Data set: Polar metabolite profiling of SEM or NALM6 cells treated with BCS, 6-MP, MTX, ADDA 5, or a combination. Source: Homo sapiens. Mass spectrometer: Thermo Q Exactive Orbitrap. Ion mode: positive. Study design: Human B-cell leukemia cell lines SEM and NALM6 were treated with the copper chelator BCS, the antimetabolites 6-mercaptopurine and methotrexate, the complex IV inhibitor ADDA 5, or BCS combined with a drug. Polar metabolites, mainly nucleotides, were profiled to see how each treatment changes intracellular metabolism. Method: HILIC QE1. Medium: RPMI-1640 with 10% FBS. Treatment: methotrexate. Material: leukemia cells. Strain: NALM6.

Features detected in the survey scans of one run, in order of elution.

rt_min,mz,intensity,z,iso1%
2.61,438.220,5.7e5,-,-
2.61,435.219,5.2e5,-,-
2.61,107.060,4.7e5,-,-
2.61,167.098,4.1e5,-,-
2.61,130.159,3.1e5,-,-
2.61,484.253,2.9e5,-,-
2.61,253.128,2.7e5,-,-
2.61,158.117,2.4e5,-,-
2.64,89.059,5.0e5,-,-
2.64,169.133,4.5e5,-,-
2.64,158.081,4.4e5,-,-
2.67,104.070,3.4e5,-,-
2.67,370.167,2.7e5,-,-
2.69,351.064,8.9e5,-,-
2.69,130.086,8.0e5,-,-
2.69,324.064,6.8e5,-,-
2.69,548.061,5.9e5,-,-
2.69,324.017,4.3e5,-,-
2.69,112.075,4.1e5,-,-
2.69,234.148,3.7e5,-,-
2.69,178.122,3.6e5,-,-
2.69,223.107,3.4e5,-,-
2.69,546.077,3.0e5,-,-
2.69,363.166,2.9e5,-,-
2.69,467.123,2.9e5,-,-
2.72,451.025,8.0e5,-,-
2.72,246.169,6.4e5,-,-
2.72,139.050,6.3e5,-,-
2.72,208.154,6.3e5,-,-
2.72,226.070,5.1e5,-,-
2.72,659.073,4.8e5,-,-
2.72,219.123,4.3e5,-,-
2.72,356.167,4.2e5,-,-
2.72,362.156,4.0e5,-,-
2.72,631.078,3.5e5,-,-
2.72,522.251,3.1e5,-,-
2.72,110.060,2.8e5,-,-
2.72,147.091,2.7e5,-,-
2.72,228.047,2.4e5,-,-
2.72,354.336,1.9e5,-,-
2.75,156.076,6.2e5,-,-
2.75,203.175,2.8e5,-,-
2.75,367.059,2.6e5,-,-
2.75,286.097,2.3e5,-,-
2.75,815.632,2.2e5,-,-
2.77,154.097,6.6e5,-,-
2.77,278.074,4.9e5,-,-
2.77,349.048,2.3e5,-,-
2.80,299.087,8.6e5,-,-
2.80,188.055,8.4e5,-,-
2.80,281.113,6.6e5,-,-
2.80,280.128,6.4e5,-,-
2.80,307.037,5.5e5,-,-
2.80,364.059,4.3e5,-,-
2.80,461.358,3.2e5,-,-
2.80,281.076,3.2e5,-,-
2.80,136.112,2.6e5,-,-
2.83,371.107,1.1e6,-,-
2.83,355.063,9.3e5,-,-
2.83,182.092,6.9e5,-,-
2.83,468.106,6.1e5,-,-
2.83,134.081,4.7e5,-,-
2.83,270.096,4.1e5,-,-
2.83,472.915,3.8e5,-,-
2.83,283.055,3.5e5,-,-
2.83,263.102,3.1e5,-,-
2.83,108.068,2.9e5,-,-
2.83,306.263,2.1e5,-,-
2.85,190.061,6.1e5,-,-
2.85,352.113,5.3e5,-,-
2.85,203.081,4.8e5,-,-
2.85,311.123,4.5e5,-,-
2.85,180.065,3.6e5,-,-
2.85,206.065,3.3e5,-,-
2.85,522.026,2.9e5,-,-
2.85,254.064,2.3e5,-,-
2.85,313.150,1.9e5,-,-
2.88,411.096,1.0e6,-,-
2.88,152.081,8.2e5,-,-
2.88,498.878,7.5e5,-,-
2.88,204.086,7.0e5,-,-
2.88,229.081,5.2e5,-,-
2.88,96.044,4.5e5,-,-
2.88,210.087,4.2e5,-,-
2.88,349.095,3.6e5,-,-
2.88,238.089,3.4e5,-,-
2.88,226.118,3.1e5,-,-
2.88,89.071,2.9e5,-,-
2.88,768.987,2.7e5,-,-
2.88,254.113,2.4e5,-,-
2.91,200.055,9.3e5,-,-
2.91,467.910,9.0e5,-,-
2.91,194.092,8.9e5,-,-
2.91,474.009,8.5e5,-,-
2.91,491.104,8.4e5,-,-
2.91,157.035,7.5e5,-,-
2.91,154.061,7.2e5,-,-
2.91,245.112,6.0e5,-,-
2.91,299.123,5.8e5,-,-
2.91,284.123,5.5e5,-,-
2.91,322.139,5.1e5,-,-
2.91,80.020,4.8e5,-,-
2.91,255.097,4.6e5,-,-
2.91,298.139,4.4e5,-,-
2.91,383.073,4.3e5,-,-
2.91,164.081,4.3e5,-,-
2.91,194.044,3.7e5,-,-
2.91,289.102,3.7e5,-,-
2.91,354.074,3.6e5,-,-
2.91,337.113,3.5e5,-,-
2.91,314.134,3.2e5,-,-
2.91,256.128,3.0e5,-,-
2.91,373.076,2.8e5,-,-
2.91,244.088,2.7e5,-,-
2.91,342.101,2.6e5,-,-
2.91,328.077,2.4e5,-,-
2.91,338.156,2.4e5,-,-
2.91,240.097,2.1e5,-,-
2.93,910.847,4.5e5,-,-
2.93,492.013,4.4e5,-,-
2.93,254.084,3.7e5,-,-
2.93,241.150,3.1e5,-,-
2.93,204.123,2.6e5,-,-
2.93,404.052,2.5e5,-,-
2.93,268.081,2.3e5,-,-
2.96,468.902,9.0e5,-,-
2.96,315.118,8.3e5,-,-
2.96,196.108,7.5e5,-,-
2.96,79.023,6.6e5,-,-
2.96,216.086,6.6e5,-,-
2.96,120.047,6.5e5,-,-
2.96,234.133,6.5e5,-,-
2.96,255.108,5.6e5,-,-
2.96,188.091,4.2e5,-,-
2.96,308.123,3.9e5,-,-
2.96,465.074,3.8e5,-,-
2.96,74.060,3.5e5,-,-
2.96,357.092,3.4e5,-,-
2.96,312.126,3.4e5,-,-
2.96,178.049,3.4e5,-,-
2.96,295.032,3.2e5,-,-
2.96,265.081,3.2e5,-,-
2.96,329.133,3.2e5,-,-
2.96,129.075,3.1e5,-,-
2.96,368.108,2.5e5,-,-
2.96,436.043,2.3e5,-,-
2.98,253.081,9.3e5,-,-
2.98,150.055,8.0e5,-,-
2.98,184.108,7.8e5,-,-
2.98,905.892,5.2e5,-,-
2.98,369.092,5.0e5,-,-
2.98,274.091,5.0e5,-,-
2.98,268.092,4.9e5,-,-
2.98,120.065,4.8e5,-,-
2.98,226.082,4.5e5,-,-
2.98,189.065,4.0e5,-,-
2.98,140.081,3.6e5,-,-
2.98,244.081,3.5e5,-,-
2.98,440.943,3.0e5,-,-
2.98,396.139,2.9e5,-,-
2.98,159.076,2.9e5,-,-
2.98,472.027,2.9e5,-,-
2.98,484.253,2.8e5,-,-
2.98,356.108,2.7e5,-,-
2.98,370.124,2.5e5,-,-
2.98,868.885,2.5e5,-,-
2.98,159.157,2.5e5,-,-
2.98,273.107,2.3e5,-,-
2.98,309.126,2.1e5,-,-
3.01,224.102,8.4e5,-,-
3.01,192.086,4.5e5,-,-
3.01,460.041,4.1e5,-,-
3.01,487.004,3.3e5,-,-
3.01,246.097,3.2e5,-,-
3.01,334.112,3.0e5,-,-
3.01,330.081,2.8e5,-,-
3.01,448.232,2.7e5,-,-
3.04,846.903,1.1e6,-,-
3.04,235.068,8.7e5,-,-
3.04,202.180,8.2e5,-,-
3.04,445.952,5.4e5,-,-
3.04,685.019,4.4e5,-,-
3.04,199.071,4.2e5,-,-
3.04,848.901,3.2e5,-,-
3.04,412.936,3.2e5,-,-
3.04,317.097,3.1e5,-,-
3.04,354.129,2.5e5,-,-
3.04,260.084,2.4e5,-,-
3.04,256.967,2.2e5,-,-
3.04,523.954,2.1e5,-,-
3.06,133.076,6.4e5,-,-
3.06,221.121,5.2e5,-,-
3.06,112.039,5.1e5,-,-
3.06,396.198,4.8e5,-,-
3.06,184.084,4.3e5,-,-
3.06,267.083,3.6e5,-,-
3.06,130.159,3.3e5,-,-
3.06,548.228,2.4e5,-,-
3.09,156.065,1.0e6,-,-
3.09,257.090,8.3e5,-,-
3.09,453.931,2.8e5,-,-
3.09,428.950,2.7e5,-,-
3.09,111.493,1.9e5,-,-
3.12,215.066,7.5e5,-,-
3.12,446.009,6.3e5,-,-
3.12,324.118,5.0e5,-,-
3.12,162.102,4.5e5,-,-
3.12,303.070,2.9e5,-,-
3.12,354.227,2.5e5,-,-
3.12,176.091,2.4e5,-,-
3.12,147.076,1.8e5,-,-
3.14,243.061,8.7e5,-,-
3.14,154.073,7.3e5,-,-
3.14,563.052,6.0e5,-,-
3.14,257.058,5.3e5,-,-
3.14,431.092,4.6e5,-,-
3.14,378.075,4.1e5,-,-
3.14,245.095,3.5e5,-,-
3.14,286.139,3.0e5,-,-
3.14,230.065,3.0e5,-,-
3.14,178.159,1.8e5,-,-
3.17,258.073,1.0e6,-,-
3.17,445.944,8.3e5,-,-
3.17,119.060,7.4e5,-,-
3.17,289.065,7.0e5,-,-
3.17,449.967,6.9e5,-,-
3.17,285.107,6.2e5,-,-
3.17,311.087,5.7e5,-,-
3.17,434.100,5.1e5,-,-
3.17,847.906,4.9e5,-,-
3.17,166.049,4.3e5,-,-
3.17,254.107,4.1e5,-,-
3.17,446.003,3.8e5,-,-
3.17,365.092,3.4e5,-,-
3.17,260.076,3.4e5,-,-
3.17,203.074,3.3e5,-,-
3.17,263.069,3.3e5,-,-
3.17,242.113,3.1e5,-,-
3.17,187.071,3.1e5,-,-
3.17,192.081,3.0e5,-,-
3.17,384.103,2.6e5,-,-
3.17,257.186,2.4e5,-,-
3.17,276.195,2.2e5,-,-
3.17,257.102,2.1e5,-,-
3.17,147.091,2.0e5,-,-
3.17,138.078,2.0e5,-,-
3.17,664.455,2.0e5,-,-
3.17,354.119,1.9e5,-,-
3.20,211.088,9.6e5,-,-
3.20,185.078,9.2e5,-,-
3.20,841.948,8.0e5,1,37
3.20,229.118,5.3e5,-,-
3.20,167.073,4.0e5,-,-
3.20,420.956,3.9e5,-,-
3.20,240.086,3.4e5,-,-
3.20,108.044,2.5e5,-,-
3.20,91.723,1.9e5,-,-
3.22,434.934,7.7e5,-,-
3.22,166.090,6.5e5,-,-
3.22,185.025,6.2e5,-,-
3.22,403.118,6.1e5,-,-
3.22,266.065,6.1e5,-,-
3.22,166.103,4.6e5,-,-
3.22,419.112,3.6e5,-,-
3.22,270.096,3.4e5,-,-
3.22,185.056,3.1e5,-,-
3.22,122.060,3.1e5,-,-
3.22,393.122,2.7e5,-,-
3.22,319.020,2.6e5,-,-
3.22,168.088,2.2e5,-,-
3.22,147.080,2.0e5,-,-
3.25,126.055,1.1e6,-,-
3.25,167.094,9.9e5,-,-
3.25,332.330,9.9e5,1,33
3.25,594.040,9.4e5,1,27
3.25,287.123,8.3e5,-,-
3.25,152.070,7.6e5,-,-
3.25,285.053,7.5e5,-,-
3.25,200.102,6.4e5,-,-
3.25,290.086,6.2e5,-,-
3.25,419.964,5.6e5,-,-
3.25,299.123,3.8e5,-,-
3.25,242.065,3.6e5,-,-
3.25,323.086,3.4e5,-,-
3.25,440.054,3.4e5,-,-
3.25,812.976,2.9e5,-,-
3.25,248.076,2.9e5,-,-
3.25,342.101,2.8e5,-,-
3.25,136.112,2.0e5,-,-
3.25,256.965,1.8e5,-,-
3.28,115.039,8.8e5,-,-
3.28,254.077,4.1e5,-,-
3.28,166.106,3.0e5,-,-
3.28,381.089,2.2e5,-,-
3.28,261.115,2.1e5,-,-
3.33,124.080,9.6e5,-,-
3.33,257.058,3.8e5,-,-
3.33,113.075,3.5e5,-,-
3.33,361.112,2.9e5,-,-
3.33,246.097,1.3e5,-,-
3.35,811.974,9.2e5,-,-
3.35,156.076,7.0e5,-,-
3.35,345.118,3.8e5,-,-
3.35,114.068,3.2e5,-,-
3.35,119.085,3.0e5,-,-
3.35,337.048,3.0e5,-,-
3.35,491.982,2.6e5,-,-
3.35,214.180,1.9e5,-,-
3.35,233.113,1.6e5,-,-
3.38,166.090,5.6e5,-,-
3.38,97.076,3.8e5,-,-
3.38,170.092,3.0e5,-,-
3.38,342.027,2.5e5,-,-
3.38,168.104,1.7e5,-,-
3.41,85.076,6.4e5,-,-
3.41,107.060,6.0e5,-,-
3.41,76.039,5.4e5,-,-
3.41,101.034,4.5e5,-,-
3.41,115.050,3.4e5,-,-
3.41,126.087,2.9e5,-,-
3.41,136.021,1.6e5,-,-
3.43,124.049,9.0e5,-,-
3.43,124.094,8.2e5,-,-
3.43,124.123,6.2e5,-,-
3.43,131.034,5.6e5,-,-
3.43,124.079,4.5e5,-,-
3.49,284.069,1.0e6,-,-
3.49,165.113,2.0e5,-,-
3.49,124.100,1.9e5,-,-
3.49,154.097,1.7e5,-,-
3.49,102.066,1.0e5,-,-
3.51,72.068,1.0e6,-,-
3.51,140.081,1.0e6,-,-
3.51,139.073,7.9e5,-,-
3.51,114.066,7.4e5,-,-
3.51,149.082,7.2e5,-,-
3.51,166.108,4.7e5,-,-
3.51,109.076,3.3e5,-,-
3.51,126.066,2.4e5,-,-
3.51,181.090,2.2e5,-,-
3.51,209.055,1.6e5,-,-
3.51,89.071,1.1e5,-,-
3.51,170.044,1.1e5,-,-
3.51,359.054,1.1e5,-,-
3.51,250.091,9.2e4,-,-
3.54,138.066,7.9e5,-,-
3.54,124.095,5.2e5,-,-
3.54,163.097,4.1e5,-,-
3.54,124.104,2.9e5,-,-
3.54,367.058,2.5e5,-,-
3.54,124.072,2.3e5,-,-
3.54,452.928,1.4e5,-,-
3.54,124.108,1.1e5,-,-
3.54,124.111,1.1e5,-,-
3.57,232.100,1.7e5,-,-
3.57,257.038,1.2e5,-,-
3.57,290.240,1.2e5,-,-
3.57,124.039,1.1e5,-,-
3.59,114.055,4.6e5,-,-
3.59,190.071,1.8e5,-,-
3.59,262.091,1.3e5,-,-
3.62,140.034,6.4e5,-,-
3.62,154.049,5.3e5,-,-
3.62,241.154,3.6e5,-,-
3.62,334.112,1.5e5,-,-
3.62,233.078,1.3e5,-,-
3.65,237.086,3.8e5,-,-
3.67,239.148,8.9e4,-,-
3.67,158.044,8.5e4,-,-
3.70,72.068,7.9e5,-,-
3.73,157.097,9.1e5,-,-
3.73,155.092,5.0e5,-,-
3.73,282.054,2.3e5,-,-
3.73,349.978,2.3e5,-,-
3.73,259.128,1.6e5,-,-
3.73,491.982,1.4e5,-,-
3.73,680.479,1.3e5,-,-
3.73,180.096,1.3e5,-,-
3.73,159.076,1.2e5,-,-
3.73,484.253,1.1e5,-,-
3.75,284.069,7.4e5,-,-
3.75,86.060,4.3e5,-,-
3.75,173.055,1.5e5,-,-
3.75,160.060,1.3e5,-,-
3.75,142.097,1.2e5,-,-
3.75,406.999,1.1e5,-,-
3.75,100.039,1.1e5,-,-
3.75,159.157,8.4e4,-,-
3.78,227.048,8.6e5,-,-
3.78,137.082,5.5e5,-,-
3.78,217.081,4.7e5,-,-
3.78,155.045,4.6e5,-,-
3.78,73.076,3.7e5,-,-
3.78,377.984,3.6e5,-,-
3.78,211.053,2.9e5,-,-
3.78,164.081,2.7e5,-,-
3.78,380.984,2.6e5,-,-
3.78,243.023,2.4e5,-,-
3.78,581.009,2.4e5,-,-
3.78,286.091,2.2e5,-,-
